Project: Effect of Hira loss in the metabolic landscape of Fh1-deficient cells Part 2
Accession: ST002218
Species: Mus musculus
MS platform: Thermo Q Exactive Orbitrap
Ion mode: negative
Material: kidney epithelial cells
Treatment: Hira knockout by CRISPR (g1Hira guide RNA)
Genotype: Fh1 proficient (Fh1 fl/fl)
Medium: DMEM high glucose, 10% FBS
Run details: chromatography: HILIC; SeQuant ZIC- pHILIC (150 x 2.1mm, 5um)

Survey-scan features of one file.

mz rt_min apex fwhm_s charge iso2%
171.041 11.76 2.4e5 9 - -
245.028 11.76 2.2e5 8 - -
306.058 11.76 1.7e5 10 - -
78.919 11.76 1.6e5 14 - -
465.198 11.76 1.6e5 6 - -
282.034 11.76 1.6e5 6 - -
141.019 11.76 1.6e5 9 - -
82.030 11.76 1.4e5 44 - -
401.076 11.76 1.4e5 5 - -
219.036 11.76 1.4e5 10 - -
564.169 11.76 1.4e5 8 - -
306.062 11.76 1.3e5 11 - -
219.049 11.76 1.2e5 9 - -
403.084 11.76 1.2e5 5 - -
473.240 11.76 1.2e5 8 - -
177.040 11.76 1.2e5 11 - -
127.051 11.76 1.1e5 15 - -
525.219 11.76 1.1e5 6 - -
361.008 11.76 1.1e5 9 - -
744.231 11.76 1.0e5 5 - -
368.157 11.76 1.0e5 5 - -
226.109 11.76 9.6e4 25 - -
172.993 11.76 9.2e4 21 - -
303.145 11.76 8.5e4 9 - -
170.028 11.76 7.9e4 29 - -
223.046 11.76 7.4e4 5 - -
725.253 11.76 7.4e4 5 - -
386.182 11.76 7.1e4 6 - -
308.099 11.76 6.8e4 6 - -
366.109 11.78 8.9e5 7 - -
283.030 11.78 7.5e5 6 - -
260.980 11.78 7.2e5 11 - -
193.035 11.78 5.5e5 9 - -
239.077 11.78 4.6e5 7 - -
263.039 11.78 3.8e5 9 - -
300.049 11.78 3.8e5 21 - -
547.170 11.78 3.4e5 6 - -
225.062 11.78 3.2e5 7 - -
299.015 11.78 3.0e5 10 - -
229.012 11.78 2.8e5 9 - -
125.024 11.78 2.8e5 7 - -
139.007 11.78 2.4e5 13 - -
381.102 11.78 2.0e5 6 - -
308.059 11.78 1.7e5 10 - -
159.030 11.78 1.7e5 9 - -
95.976 11.78 1.7e5 10 - -
242.103 11.78 1.3e5 11 - -
228.049 11.78 1.2e5 9 - -
331.072 11.78 1.1e5 9 - -
205.052 11.78 1.0e5 5 - -
170.082 11.78 1.0e5 28 - -
235.014 11.78 1.0e5 9 - -
294.050 11.78 8.8e4 5 - -
221.012 11.78 8.8e4 8 - -
479.079 11.78 8.3e4 5 - -
73.030 11.80 9.1e5 15 - -
78.959 11.80 7.3e5 6 - -
258.982 11.80 6.9e5 11 - -
260.089 11.80 4.3e5 6 - -
278.982 11.80 3.8e5 9 - -
103.040 11.80 2.2e5 15 - -
133.014 11.80 2.2e5 11 - -
80.917 11.80 2.2e5 13 - -
111.009 11.80 1.5e5 60 - -
371.037 11.80 1.3e5 7 - -
374.157 11.80 1.2e5 4 - -
380.079 11.80 1.0e5 5 - -
189.052 11.80 9.5e4 7 - -
394.067 11.80 8.9e4 5 - -
204.051 11.80 8.1e4 8 - -
152.072 11.80 6.9e4 58 - -
392.566 11.82 9.1e5 6 2 -
174.947 11.82 6.3e5 7 - -
628.057 11.82 6.0e5 16 1 -
115.040 11.82 4.7e5 19 - -
228.957 11.82 4.7e5 6 - -
259.023 11.82 3.8e5 6 - -
335.079 11.82 3.0e5 5 - -
183.974 11.82 2.4e5 7 - -
324.946 11.82 1.9e5 6 - -
408.078 11.82 1.8e5 5 - -
443.099 11.82 1.6e5 4 - -
373.000 11.82 1.3e5 5 - -
558.065 11.82 1.3e5 14 - -
98.974 11.82 1.3e5 5 - -
246.017 11.82 1.2e5 13 - -
404.054 11.82 1.0e5 6 - -
163.025 11.82 1.0e5 7 - -
247.967 11.82 9.9e4 6 - -
811.124 11.82 8.7e4 5 - -
341.005 11.85 7.6e5 5 - -
412.074 11.85 6.8e5 6 - -
398.956 11.85 6.4e5 6 - -
268.916 11.85 5.4e5 6 - -
201.017 11.85 5.1e5 6 - -
357.000 11.85 3.6e5 4 - -
266.968 11.85 3.5e5 6 - -
483.043 11.85 3.0e5 4 - -
421.117 11.85 3.0e5 12 - -
407.123 11.85 2.9e5 5 - -
393.095 11.85 2.8e5 9 - -
363.034 11.85 1.8e5 6 - -
493.027 11.85 1.8e5 4 - -
248.957 11.85 1.5e5 5 - -
390.092 11.85 1.5e5 5 - -
403.076 11.85 1.4e5 5 - -
265.148 11.85 1.1e5 16 - -
434.057 11.85 8.5e4 6 - -
261.038 11.85 7.6e4 4 - -
196.895 11.85 7.6e4 4 - -
789.141 11.85 7.1e4 12 - -
402.009 11.85 6.6e4 5 - -
380.027 11.87 6.3e5 7 - -
317.028 11.87 2.3e5 5 - -
145.014 11.87 2.0e5 11 - -
288.006 11.87 1.9e5 10 - -
172.025 11.87 1.7e5 46 - -
371.015 11.87 1.7e5 5 - -
266.959 11.87 1.4e5 6 - -
169.123 11.87 1.1e5 79 - -
273.038 11.87 9.8e4 12 - -
329.988 11.87 8.9e4 18 - -
443.047 11.89 5.6e5 10 - -
103.004 11.89 1.8e5 12 - -
151.522 11.89 1.4e5 9 - -
591.063 11.89 1.2e5 6 - -
676.064 11.89 8.8e4 10 - -
88.040 11.91 5.4e5 21 - -
843.138 11.91 3.9e5 6 1 -
654.084 11.91 3.3e5 9 1 -
120.981 11.91 3.0e5 10 - -
517.113 11.91 2.9e5 14 - -
865.120 11.91 1.8e5 7 - -
632.152 11.91 1.4e5 10 - -
684.053 11.91 1.4e5 9 - -
519.042 11.91 1.4e5 9 - -
289.995 11.91 1.3e5 7 - -
219.185 11.91 1.1e5 19 - -
728.149 11.91 8.5e4 7 - -
158.925 11.91 7.9e4 7 - -
499.043 11.91 7.2e4 6 - -
243.028 11.91 6.8e4 9 - -
817.112 11.93 6.0e5 9 1 10
232.010 11.93 5.3e5 15 - -
87.009 11.93 4.2e5 11 - -
134.047 11.93 3.8e5 47 - -
303.036 11.93 2.1e5 11 2 -
211.026 11.93 1.4e5 10 - -
126.056 11.93 7.8e4 15 - -
401.016 11.93 7.5e4 7 - -
198.992 11.93 7.1e4 29 - -
98.025 11.95 7.9e5 11 - -
839.094 11.95 3.1e5 10 1 -
604.130 11.95 1.3e5 11 - -
541.024 11.95 7.3e4 6 - -
315.013 11.97 2.8e5 9 - -
290.100 11.97 1.6e5 7 - -
861.074 11.97 6.9e4 7 - -
219.187 11.99 1.1e5 13 - -
94.993 11.99 9.4e4 51 - -
272.003 11.99 9.3e4 11 - -
183.139 11.99 8.1e4 18 - -
378.032 11.99 6.6e4 5 - -
99.009 12.01 4.0e5 11 - -
650.039 12.01 9.3e4 16 - -
399.010 12.01 9.2e4 10 - -
253.050 12.01 8.6e4 9 - -
637.059 12.03 1.2e5 9 - -
166.996 12.03 1.1e5 8 - -
244.940 12.03 8.4e4 6 - -
659.041 12.03 8.2e4 8 - -
233.078 12.05 5.7e5 8 1 -
375.034 12.05 2.2e5 8 - -
109.041 12.05 1.0e5 19 - -
328.938 12.05 1.0e5 9 - -
260.089 12.07 7.8e5 10 1 -
448.005 12.07 3.2e5 8 1 -
306.989 12.07 1.9e5 6 - -
347.040 12.07 1.9e5 9 - -
90.971 12.07 1.3e5 51 - -
536.096 12.07 1.0e5 6 - -
350.041 12.07 6.6e4 6 - -
191.020 12.10 9.3e5 25 - -
100.986 12.10 2.9e5 58 - -
116.929 12.10 2.3e5 10 - -
328.059 12.10 2.0e5 10 - -
140.012 12.10 1.3e5 9 - -
206.047 12.10 1.1e5 8 - -
250.037 12.10 8.2e4 8 - -
177.040 12.10 7.6e4 6 - -
231.027 12.12 5.1e5 9 - -
219.062 12.12 3.2e5 6 - -
259.022 12.12 1.4e5 5 - -
545.982 12.12 9.8e4 6 - -
286.013 12.12 7.4e4 5 - -
206.997 12.12 6.8e4 8 - -
326.989 12.14 8.7e5 6 - -
200.986 12.14 5.2e5 6 - -
329.005 12.14 3.5e5 5 - -
405.983 12.14 2.2e5 5 - -
523.999 12.16 5.8e5 14 - -
197.895 12.16 1.4e5 6 - -
404.054 12.18 5.1e5 27 - -
80.965 12.18 3.3e5 19 - -
176.927 12.18 2.8e5 6 - -
308.006 12.18 2.0e5 11 - -
706.813 12.18 1.7e5 6 - -
125.061 12.18 8.9e4 10 - -
85.030 12.20 5.7e5 101 - -
791.322 12.20 2.8e5 10 - -
280.036 12.20 2.0e5 9 - -
428.027 12.20 1.8e5 16 - -
136.950 12.20 1.2e5 10 - -
308.058 12.22 9.4e5 14 - -
84.009 12.22 8.8e5 33 - -
684.832 12.22 6.7e5 24 - -
406.035 12.22 3.4e5 9 - -
392.905 12.22 2.5e5 24 - -
198.918 12.22 2.2e5 19 - -
132.946 12.22 1.8e5 14 - -
742.334 12.22 1.4e5 6 - -
236.903 12.24 3.6e5 9 - -
840.311 12.24 3.6e5 10 - -
246.073 12.24 1.6e5 9 - -
398.887 12.24 7.0e4 10 - -
216.928 12.26 7.5e5 44 - -
319.037 12.26 5.4e5 9 - -
176.928 12.26 4.6e5 11 - -
194.959 12.26 3.1e5 11 - -
194.974 12.26 2.4e5 11 - -
194.916 12.26 2.2e5 8 - -
513.823 12.26 2.2e5 30 - -
176.946 12.26 1.5e5 8 - -
176.910 12.26 1.2e5 9 - -
176.960 12.26 1.2e5 11 - -
782.809 12.29 4.6e5 15 - -
96.976 12.29 2.9e5 11 - -
880.785 12.29 2.3e5 15 - -
309.061 12.29 1.2e5 11 - -
92.022 12.31 2.7e5 341 - -
194.920 12.31 2.0e5 11 - -
432.857 12.31 1.7e5 9 - -
158.082 12.31 1.2e5 27 - -
156.067 12.31 1.1e5 6 - -
176.913 12.31 1.1e5 10 - -
71.014 12.33 2.1e5 5 - -
118.952 12.33 2.1e5 28 - -
322.045 12.33 1.7e5 9 - -
889.300 12.33 1.4e5 10 - -
420.022 12.33 1.1e5 8 - -
133.008 12.35 5.3e5 9 - -
534.805 12.35 1.9e5 30 - -
415.846 12.35 1.6e5 16 1 -
78.956 12.35 1.0e5 20 - -
96.973 12.37 6.5e5 22 - -
126.031 12.37 2.5e5 239 - -
490.882 12.37 1.2e5 14 - -
203.067 12.39 4.3e5 8 - -
514.825 12.39 1.5e5 22 - -
136.040 12.39 1.1e5 8 - -
275.022 12.41 5.4e5 8 - -
87.009 12.41 5.3e5 28 - -
129.056 12.41 4.1e5 121 - -
71.014 12.41 4.0e5 8 - -
72.993 12.41 1.8e5 6 - -
274.025 12.41 1.3e5 9 - -
121.051 12.41 1.3e5 8 - -
806.756 12.41 1.0e5 11 - -
359.015 12.43 1.1e5 13 - -
121.066 12.43 7.8e4 10 - -
75.009 12.46 2.9e5 243 - -
261.038 12.46 2.2e5 10 - -
132.995 12.46 1.1e5 9 - -
180.067 12.46 1.0e5 57 - -
323.029 12.46 1.0e5 18 - -
436.828 12.46 1.0e5 28 - -
136.962 12.46 8.6e4 9 - -
133.034 12.46 7.7e4 10 - -
180.952 12.46 7.2e4 24 - -
115.040 12.48 5.6e5 39 - -
504.012 12.48 2.9e5 46 - -
98.967 12.48 2.6e5 27 - -
234.158 12.48 1.6e5 155 - -
105.019 12.48 1.2e5 155 - -
398.886 12.48 8.9e4 5 - -
732.724 12.48 8.9e4 13 - -
146.013 12.48 7.1e4 9 - -
706.814 12.50 2.3e5 22 - -
804.791 12.50 1.8e5 20 - -
421.006 12.50 9.4e4 11 - -
102.056 12.52 3.7e5 153 - -
624.802 12.52 1.5e5 22 - -
104.035 12.52 8.7e4 13 - -
100.004 12.52 7.2e4 11 - -
428.857 12.52 7.1e4 19 - -
608.837 12.54 4.4e5 30 - -
155.071 12.54 1.1e5 152 - -
219.164 12.54 9.6e4 16 - -
189.052 12.58 8.6e5 9 - -
510.860 12.58 7.7e5 30 - -
532.842 12.58 2.0e5 28 - -
219.185 12.58 1.0e5 34 - -
140.035 12.58 8.1e4 8 - -
552.953 12.58 8.0e4 5 - -
145.062 12.58 6.9e4 10 - -
108.022 12.58 6.6e4 21 - -
357.000 12.60 6.9e5 20 1 -
152.986 12.60 6.1e5 9 - -
632.783 12.60 1.6e5 18 - -
454.977 12.60 1.4e5 15 - -
142.051 12.60 1.4e5 158 - -
364.945 12.60 1.3e5 10 - -
139.023 12.60 9.5e4 16 - -
526.826 12.60 7.9e4 15 - -
654.763 12.60 7.0e4 5 - -
574.935 12.60 6.7e4 8 - -
266.968 12.62 6.3e5 10 - -
387.010 12.62 3.4e5 13 - -
601.989 12.62 2.5e5 29 - -
630.819 12.62 1.7e5 25 - -
728.796 12.62 1.3e5 19 - -
214.071 12.62 1.2e5 141 - -
482.103 12.62 1.2e5 9 - -
826.770 12.62 8.9e4 14 - -
153.092 12.62 8.0e4 14 - -
489.994 12.62 7.6e4 5 - -
265.148 12.62 7.1e4 6 - -
98.025 12.65 8.2e5 14 - -
289.033 12.65 5.8e5 14 - -
535.037 12.65 3.2e5 10 1 -
130.051 12.65 1.7e5 160 - -
211.134 12.65 1.4e5 152 - -
172.025 12.65 9.0e4 16 - -
241.012 12.67 3.2e5 9 - -
119.035 12.67 1.2e5 152 - -
173.082 12.67 8.6e4 8 - -
95.976 12.67 6.8e4 19 - -
194.932 12.67 6.6e4 11 - -
87.009 12.69 5.1e5 77 - -
338.989 12.69 2.7e5 10 - -
436.966 12.69 8.4e4 5 - -
414.887 12.69 7.3e4 24 - -
623.970 12.69 7.2e4 20 - -
484.987 12.69 6.7e4 10 - -
858.980 12.71 1.2e5 6 - -
149.044 12.71 9.9e4 21 - -
239.129 12.71 7.9e4 19 - -
387.093 12.71 6.9e4 9 - -
269.212 12.71 6.6e4 24 - -
782.985 12.73 3.5e5 9 1 -
289.116 12.73 1.8e5 9 - -
139.007 12.73 1.3e5 49 - -
587.030 12.73 9.2e4 10 - -
103.004 12.73 7.2e4 13 - -
880.962 12.73 7.2e4 8 - -
101.057 12.73 6.7e4 13 - -
663.025 12.75 7.5e5 9 1 -
282.020 12.75 6.9e5 9 - -
480.982 12.75 6.2e5 16 1 -
761.003 12.75 3.6e5 9 1 -
685.008 12.75 3.2e5 10 1 -
176.927 12.75 1.3e5 19 - -
88.004 12.77 1.8e5 130 - -
282.522 12.77 1.2e5 8 - -
198.992 12.77 8.8e4 32 - -
379.956 12.81 3.2e5 9 - -
401.938 12.81 1.2e5 8 - -
477.933 12.81 1.2e5 8 - -
124.040 12.81 1.0e5 6 - -
575.910 12.81 8.0e4 8 - -
369.011 12.81 6.9e4 5 - -
281.979 12.83 7.4e5 9 - -
499.916 12.83 1.2e5 9 - -
370.990 12.83 1.2e5 9 - -
597.892 12.83 7.1e4 8 - -
101.064 12.83 6.9e4 10 - -
98.025 12.86 7.5e5 10 1 -
94.981 12.88 9.2e5 10 - -
132.030 12.88 5.7e5 9 - -
523.058 12.88 2.3e5 9 - -
362.051 12.88 2.1e5 14 - -
273.013 12.88 2.1e5 8 - -
170.028 12.88 8.0e4 129 - -
536.069 12.90 2.4e5 9 - -
319.044 12.90 1.6e5 13 - -
273.004 12.90 1.1e5 11 - -
701.943 12.92 5.1e5 20 1 -
500.973 12.92 5.1e5 19 1 -
821.900 12.92 2.0e5 28 - -
252.491 12.92 1.1e5 11 - -
724.916 12.92 1.1e5 23 1 -
198.893 12.92 9.1e4 45 - -
598.949 12.92 9.0e4 18 - -
625.949 12.94 6.0e5 30 - -
417.021 12.94 8.9e4 13 - -
403.556 12.94 7.6e4 8 - -
382.551 12.94 7.1e4 9 - -
272.000 12.94 7.0e4 10 - -
73.029 12.96 7.8e5 18 - -
84.009 12.96 6.9e5 14 - -
